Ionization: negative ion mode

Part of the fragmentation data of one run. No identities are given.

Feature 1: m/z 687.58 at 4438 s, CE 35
{641.50, 100%}, {642.59, 28%}

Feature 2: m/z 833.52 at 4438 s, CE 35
{241.05, 24%}, {255.22, 37%}, {279.23, 13%}, {280.26, 6%}, {297.01, 21%}, {391.22, 65%}, {392.15, 10%}, {415.11, 10%}, {553.11, 100%}, {554.16, 19%}, {571.32, 31%}, {572.27, 7%}, {577.26, 28%}, {578.29, 12%}, {589.84, 6%}, {771.82, 6%}, {786.59, 8%}, {787.34, 7%}

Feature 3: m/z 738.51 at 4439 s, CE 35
{277.23, 18%}, {278.15, 3%}, {279.19, 100%}, {280.25, 11%}, {476.21, 16%}, {477.23, 4%}, {564.99, 4%}, {606.96, 11%}, {607.96, 4%}, {649.02, 9%}, {649.84, 5%}, {690.75, 5%}, {692.68, 2%}

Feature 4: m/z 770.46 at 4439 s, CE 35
{249.10, 7%}, {267.10, 49%}, {268.24, 13%}, {279.34, 16%}, {293.18, 98%}, {294.21, 13%}, {311.22, 100%}, {312.27, 8%}, {415.25, 9%}, {429.17, 11%}, {447.14, 12%}, {476.16, 17%}, {490.05, 30%}, {701.46, 11%}, {702.30, 41%}, {703.37, 19%}, {723.18, 18%}, {724.41, 9%}

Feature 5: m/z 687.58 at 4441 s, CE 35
{641.50, 100%}, {642.48, 26%}

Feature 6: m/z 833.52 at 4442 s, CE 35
{240.98, 19%}, {255.15, 35%}, {256.19, 7%}, {279.24, 15%}, {297.01, 17%}, {391.17, 55%}, {392.27, 4%}, {415.10, 12%}, {553.17, 100%}, {554.21, 24%}, {571.23, 22%}, {577.22, 16%}, {589.81, 6%}, {599.24, 11%}, {600.36, 7%}, {772.37, 4%}, {777.10, 4%}, {786.59, 6%}

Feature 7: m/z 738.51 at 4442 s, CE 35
{277.15, 14%}, {279.11, 100%}, {280.21, 15%}, {281.20, 2%}, {458.22, 4%}, {476.22, 13%}, {477.27, 5%}, {607.03, 5%}, {607.86, 3%}, {648.95, 7%}

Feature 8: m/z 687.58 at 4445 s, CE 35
{641.45, 100%}, {642.51, 28%}

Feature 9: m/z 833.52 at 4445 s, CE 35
{241.06, 16%}, {255.31, 44%}, {256.19, 7%}, {279.32, 24%}, {296.93, 11%}, {391.04, 69%}, {392.17, 13%}, {415.04, 7%}, {553.24, 100%}, {554.33, 18%}, {571.18, 16%}, {577.16, 25%}, {578.41, 8%}, {590.14, 10%}, {599.22, 15%}, {787.11, 6%}, {788.21, 5%}, {815.06, 5%}

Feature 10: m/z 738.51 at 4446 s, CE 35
{277.20, 14%}, {279.14, 100%}, {280.28, 19%}, {458.20, 4%}, {474.22, 3%}, {476.32, 14%}, {477.21, 3%}, {649.03, 4%}

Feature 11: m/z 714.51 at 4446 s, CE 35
{255.23, 34%}, {256.40, 4%}, {277.06, 10%}, {277.77, 4%}, {279.22, 100%}, {280.24, 17%}, {452.21, 18%}, {453.04, 5%}, {459.11, 4%}, {461.09, 4%}, {476.17, 3%}, {534.47, 5%}, {552.65, 2%}, {667.43, 3%}, {668.21, 4%}, {669.24, 3%}, {699.57, 6%}, {712.72, 3%}

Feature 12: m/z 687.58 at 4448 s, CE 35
{641.55, 100%}, {642.53, 25%}

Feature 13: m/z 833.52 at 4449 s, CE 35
{240.94, 12%}, {255.19, 34%}, {279.18, 20%}, {297.01, 12%}, {315.13, 4%}, {391.12, 53%}, {415.22, 8%}, {553.17, 100%}, {554.24, 26%}, {571.27, 13%}, {577.36, 22%}, {578.29, 6%}, {590.03, 4%}, {593.29, 7%}, {599.32, 11%}, {765.42, 4%}, {786.59, 11%}, {787.49, 5%}

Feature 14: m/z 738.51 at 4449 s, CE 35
{277.22, 13%}, {278.63, 5%}, {279.28, 100%}, {280.31, 22%}, {474.14, 2%}, {476.20, 20%}, {477.28, 2%}, {669.09, 4%}

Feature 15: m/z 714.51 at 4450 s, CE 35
{255.22, 37%}, {256.25, 4%}, {277.21, 16%}, {278.09, 3%}, {279.15, 100%}, {280.29, 18%}, {281.30, 2%}, {452.26, 13%}, {461.21, 3%}, {476.24, 2%}, {478.39, 3%}, {644.67, 2%}, {669.26, 9%}, {699.65, 18%}

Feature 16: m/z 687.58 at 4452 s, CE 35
{641.48, 100%}, {642.58, 31%}

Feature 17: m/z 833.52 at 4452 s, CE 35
{241.01, 13%}, {255.14, 47%}, {279.26, 28%}, {280.15, 6%}, {296.92, 10%}, {391.11, 60%}, {392.17, 6%}, {415.22, 11%}, {553.19, 100%}, {554.21, 21%}, {571.29, 27%}, {572.22, 6%}, {577.20, 28%}, {578.16, 13%}, {590.00, 5%}, {599.48, 7%}, {787.30, 11%}, {816.44, 6%}

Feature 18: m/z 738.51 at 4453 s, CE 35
{277.26, 9%}, {278.56, 8%}, {279.18, 100%}, {280.28, 16%}, {458.14, 2%}, {475.58, 3%}, {476.27, 12%}, {477.24, 2%}

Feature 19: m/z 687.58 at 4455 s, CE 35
{641.52, 100%}, {642.61, 28%}

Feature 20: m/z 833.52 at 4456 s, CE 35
{241.03, 23%}, {255.30, 28%}, {279.17, 12%}, {296.98, 19%}, {391.12, 54%}, {392.34, 5%}, {415.13, 11%}, {553.17, 100%}, {554.29, 20%}, {571.39, 17%}, {572.45, 7%}, {577.23, 25%}, {578.35, 6%}, {589.77, 6%}, {599.53, 16%}, {772.04, 12%}, {786.51, 8%}, {816.68, 5%}

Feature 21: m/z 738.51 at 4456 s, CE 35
{277.19, 10%}, {278.26, 3%}, {279.15, 100%}, {280.18, 18%}, {476.28, 16%}, {477.22, 5%}, {670.48, 2%}

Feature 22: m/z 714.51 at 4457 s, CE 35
{255.21, 41%}, {256.18, 3%}, {277.17, 20%}, {278.26, 3%}, {279.26, 100%}, {280.25, 11%}, {434.24, 2%}, {451.61, 2%}, {452.28, 17%}, {534.55, 3%}, {667.23, 3%}, {668.20, 2%}, {671.00, 3%}, {699.59, 6%}

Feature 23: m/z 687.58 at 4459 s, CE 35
{641.53, 100%}, {642.53, 30%}

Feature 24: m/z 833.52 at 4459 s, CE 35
{241.07, 15%}, {255.22, 33%}, {279.23, 20%}, {297.06, 16%}, {391.18, 60%}, {409.27, 6%}, {415.20, 8%}, {553.17, 100%}, {554.33, 11%}, {571.24, 20%}, {577.23, 28%}, {578.33, 7%}, {589.93, 7%}, {593.63, 6%}, {599.33, 14%}, {772.69, 7%}, {787.24, 6%}, {816.60, 5%}

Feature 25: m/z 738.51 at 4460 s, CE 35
{277.19, 11%}, {279.19, 100%}, {280.33, 14%}, {476.29, 17%}, {477.24, 3%}

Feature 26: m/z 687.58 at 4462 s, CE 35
{641.54, 100%}, {642.52, 22%}

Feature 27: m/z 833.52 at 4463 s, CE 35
{241.03, 18%}, {255.23, 37%}, {256.01, 4%}, {258.80, 4%}, {279.27, 20%}, {296.96, 21%}, {391.10, 46%}, {392.17, 5%}, {415.00, 14%}, {553.18, 100%}, {554.19, 15%}, {571.30, 18%}, {572.24, 7%}, {577.22, 15%}, {578.19, 12%}, {599.21, 10%}, {786.22, 6%}, {787.36, 4%}

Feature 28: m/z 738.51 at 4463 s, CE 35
{277.21, 8%}, {279.19, 100%}, {280.29, 20%}, {476.23, 14%}, {477.24, 5%}, {669.03, 4%}

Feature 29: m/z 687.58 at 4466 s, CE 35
{641.53, 100%}, {642.60, 27%}

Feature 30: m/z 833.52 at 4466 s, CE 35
{241.06, 12%}, {255.23, 32%}, {258.99, 4%}, {279.28, 19%}, {297.03, 12%}, {391.14, 50%}, {392.27, 12%}, {414.94, 4%}, {416.16, 6%}, {553.20, 100%}, {554.27, 17%}, {571.31, 18%}, {577.22, 35%}, {589.84, 8%}, {593.47, 6%}, {599.41, 6%}, {787.54, 5%}, {816.54, 4%}
